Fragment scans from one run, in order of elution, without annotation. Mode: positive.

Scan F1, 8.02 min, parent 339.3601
> 90.976 : 84.4
> 96.979 : 62.5
> 114.094 : 100.0
> 170.992 : 51.6
> 184.983 : 82.8
> 187.147 : 56.3
> 239.247 : 53.1
> 243.973 : 50.0
> 254.256 : 71.9
> 270.762 : 68.7
> 277.165 : 93.7
> 279.127 : 71.9
> 298.176 : 78.1
> 298.829 : 73.5
> 321.220 : 51.6
> 335.801 : 71.9
> 337.104 : 70.3
> 337.178 : 57.8

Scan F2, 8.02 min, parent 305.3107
> 146.930 : 100.0
> 173.132 : 51.8
> 197.129 : 85.7
> 199.146 : 17.8
> 229.194 : 64.3
> 233.087 : 78.5
> 303.097 : 87.5

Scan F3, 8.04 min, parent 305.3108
> 215.057 : 55.8
> 241.954 : 55.8
> 299.080 : 93.0
> 303.121 : 95.4
> 303.145 : 100.0

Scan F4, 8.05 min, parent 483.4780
> 123.148 : 13.0
> 189.114 : 12.2
> 192.990 : 12.7
> 213.170 : 15.8
> 227.123 : 42.1
> 240.244 : 14.0
> 305.210 : 13.5
> 358.429 : 14.6
> 383.332 : 17.9
> 394.055 : 14.0
> 401.210 : 16.4
> 438.320 : 13.0
> 452.299 : 13.5
> 480.249 : 13.5
> 480.373 : 13.2
> 481.318 : 15.3
> 481.360 : 100.0
> 481.449 : 12.7

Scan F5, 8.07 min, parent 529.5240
> 102.064 : 75.0
> 123.042 : 66.7
> 135.005 : 66.7
> 153.052 : 66.7
> 181.095 : 69.4
> 185.129 : 69.4
> 244.119 : 63.9
> 245.133 : 76.4
> 279.156 : 63.9
> 309.165 : 66.7
> 331.214 : 63.9
> 340.279 : 66.7
> 431.266 : 100.0
> 450.399 : 75.0
> 487.410 : 68.1
> 526.366 : 65.3
> 526.415 : 69.4
> 527.372 : 83.3

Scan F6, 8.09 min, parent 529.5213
> 221.155 : 67.7
> 228.239 : 73.6
> 255.224 : 64.7
> 263.166 : 88.3
> 272.247 : 64.7
> 277.188 : 67.7
> 324.864 : 64.7
> 333.202 : 66.2
> 362.256 : 100.0
> 372.255 : 66.2
> 385.194 : 95.6
> 391.736 : 67.7
> 394.292 : 69.1
> 403.237 : 67.7
> 449.384 : 70.6
> 468.986 : 83.8
> 489.328 : 69.1
> 527.372 : 91.2

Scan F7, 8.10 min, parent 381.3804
> 90.974 : 50.0
> 92.094 : 71.0
> 135.117 : 72.6
> 153.062 : 83.9
> 155.090 : 69.4
> 163.150 : 62.9
> 246.141 : 100.0
> 246.197 : 54.9
> 279.200 : 83.9
> 295.190 : 64.5
> 320.745 : 82.3
> 325.251 : 64.5
> 336.177 : 56.5
> 338.350 : 75.8
> 339.190 : 54.9
> 348.340 : 62.9
> 369.251 : 75.8
> 379.320 : 58.1

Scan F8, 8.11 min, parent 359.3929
> 91.884 : 21.0
> 111.117 : 39.2
> 123.113 : 27.3
> 162.137 : 30.8
> 185.183 : 24.5
> 237.765 : 23.1
> 249.257 : 25.9
> 267.266 : 100.0
> 268.283 : 32.9
> 285.277 : 20.3
> 314.249 : 25.2
> 330.017 : 21.0
> 339.285 : 28.7
> 341.301 : 50.3
> 342.176 : 28.7
> 342.309 : 23.1
> 357.190 : 12.6
> 357.270 : 33.6

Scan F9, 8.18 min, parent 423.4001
> 83.117 : 43.4
> 131.078 : 43.4
> 134.085 : 48.5
> 171.179 : 50.5
> 173.127 : 49.5
> 177.162 : 38.4
> 250.777 : 43.4
> 262.718 : 44.4
> 327.783 : 55.5
> 353.253 : 47.5
> 373.201 : 43.4
> 384.195 : 50.5
> 385.237 : 100.0
> 392.733 : 44.4
> 402.371 : 39.4
> 414.298 : 47.5
> 420.992 : 40.4
> 421.249 : 53.5

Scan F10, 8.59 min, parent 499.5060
> 111.113 : 52.8
> 135.119 : 63.0
> 161.133 : 52.8
> 166.095 : 54.0
> 188.101 : 52.8
> 195.103 : 57.3
> 203.062 : 57.3
> 232.125 : 57.3
> 233.182 : 55.1
> 324.323 : 55.1
> 333.193 : 54.0
> 339.253 : 55.1
> 355.257 : 100.0
> 391.201 : 54.0
> 415.137 : 63.0
> 443.284 : 55.1
> 482.372 : 59.6
> 497.363 : 64.1

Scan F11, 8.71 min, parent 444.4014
> 140.105 : 61.1
> 210.110 : 68.1
> 215.139 : 70.8
> 221.137 : 65.3
> 235.176 : 59.7
> 241.187 : 63.9
> 264.208 : 62.5
> 289.167 : 66.7
> 310.192 : 70.8
> 314.722 : 65.3
> 318.202 : 83.3
> 388.271 : 59.7
> 407.329 : 63.9
> 441.274 : 75.0
> 441.307 : 59.7
> 441.766 : 100.0
> 442.250 : 80.5
> 442.351 : 66.7

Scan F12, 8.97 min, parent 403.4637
> 119.086 : 28.2
> 133.084 : 28.9
> 141.165 : 28.9
> 143.086 : 26.9
> 151.095 : 100.0
> 152.101 : 27.6
> 195.064 : 25.0
> 200.023 : 18.6
> 270.982 : 68.0
> 283.255 : 29.5
> 311.293 : 19.9
> 332.164 : 14.7
> 336.002 : 26.3
> 349.337 : 25.0
> 367.334 : 19.9
> 401.243 : 21.8
> 401.294 : 20.5
> 401.386 : 17.3

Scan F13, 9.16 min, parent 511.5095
> 142.941 : 66.3
> 166.089 : 83.2
> 195.133 : 55.5
> 217.883 : 47.0
> 226.901 : 49.4
> 242.930 : 67.5
> 255.937 : 59.1
> 301.281 : 51.8
> 308.187 : 53.0
> 309.997 : 53.0
> 354.942 : 47.0
> 364.408 : 50.6
> 421.266 : 55.5
> 425.164 : 54.2
> 490.831 : 59.1
> 496.473 : 51.8
> 508.387 : 48.2
> 509.359 : 100.0

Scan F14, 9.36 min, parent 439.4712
> 135.051 : 37.6
> 173.138 : 47.2
> 200.068 : 30.4
> 253.220 : 23.2
> 271.064 : 33.6
> 275.083 : 18.4
> 291.340 : 16.0
> 304.772 : 21.6
> 305.039 : 29.6
> 315.105 : 30.4
> 350.733 : 30.4
> 371.301 : 29.6
> 379.844 : 15.2
> 380.776 : 31.2
> 384.143 : 32.8
> 425.514 : 38.4
> 437.385 : 100.0
> 439.472 : 22.4

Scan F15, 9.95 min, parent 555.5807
> 95.908 : 38.2
> 218.926 : 35.4
> 270.976 : 29.9
> 273.164 : 32.6
> 281.264 : 32.6
> 286.947 : 31.3
> 305.164 : 42.4
> 314.997 : 69.5
> 329.193 : 29.9
> 511.291 : 53.5
> 549.603 : 36.1
> 552.270 : 34.7
> 552.332 : 38.9
> 552.375 : 54.9
> 552.412 : 34.0
> 552.626 : 32.6
> 553.428 : 100.0
> 553.912 : 29.9

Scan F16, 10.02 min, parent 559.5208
> 142.944 : 75.0
> 226.949 : 68.7
> 270.975 : 56.2
> 307.237 : 83.3
> 422.922 : 72.9
> 427.950 : 54.2
> 452.995 : 72.9
> 462.365 : 91.7
> 490.003 : 70.9
> 491.930 : 68.7
> 529.764 : 70.9
> 555.570 : 83.3
> 556.297 : 64.6
> 556.338 : 81.3
> 556.503 : 81.3
> 556.719 : 100.0
> 557.424 : 95.8
> 557.513 : 60.4

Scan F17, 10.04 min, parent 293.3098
> 102.087 : 20.4
> 160.131 : 100.0
> 161.127 : 16.5
> 232.104 : 15.5
> 268.198 : 30.1

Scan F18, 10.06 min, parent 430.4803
> 158.957 : 17.5
> 184.180 : 12.5
> 225.034 : 14.2
> 226.951 : 18.3
> 227.873 : 12.9
> 283.278 : 17.1
> 309.279 : 18.3
> 310.840 : 18.8
> 311.292 : 37.1
> 325.334 : 14.2
> 339.326 : 13.7
> 348.786 : 13.3
> 351.300 : 17.9
> 383.290 : 13.7
> 385.229 : 15.4
> 387.130 : 21.3
> 427.341 : 22.1
> 428.372 : 100.0

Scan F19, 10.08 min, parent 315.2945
> 176.963 : 100.0
> 203.883 : 50.0
> 243.038 : 97.5
> 313.379 : 97.5

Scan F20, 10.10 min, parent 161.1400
> 118.149 : 21.7
> 119.997 : 35.1
> 123.115 : 49.5
> 126.971 : 43.3
> 131.059 : 50.5
> 132.071 : 41.2
> 145.074 : 46.4
> 146.094 : 100.0
> 146.113 : 45.4

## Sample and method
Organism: Homo sapiens
Instrument: maXis
Preparation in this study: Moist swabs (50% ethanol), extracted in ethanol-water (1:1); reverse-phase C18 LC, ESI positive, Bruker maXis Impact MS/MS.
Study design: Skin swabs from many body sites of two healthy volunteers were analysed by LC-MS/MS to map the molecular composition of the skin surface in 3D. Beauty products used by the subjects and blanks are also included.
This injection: method: electrospray ionization (positive), C18 reverse phase, maXis Impact; extract: ethanol-water (1:1); material: skin swab; clinical group: healthy
Data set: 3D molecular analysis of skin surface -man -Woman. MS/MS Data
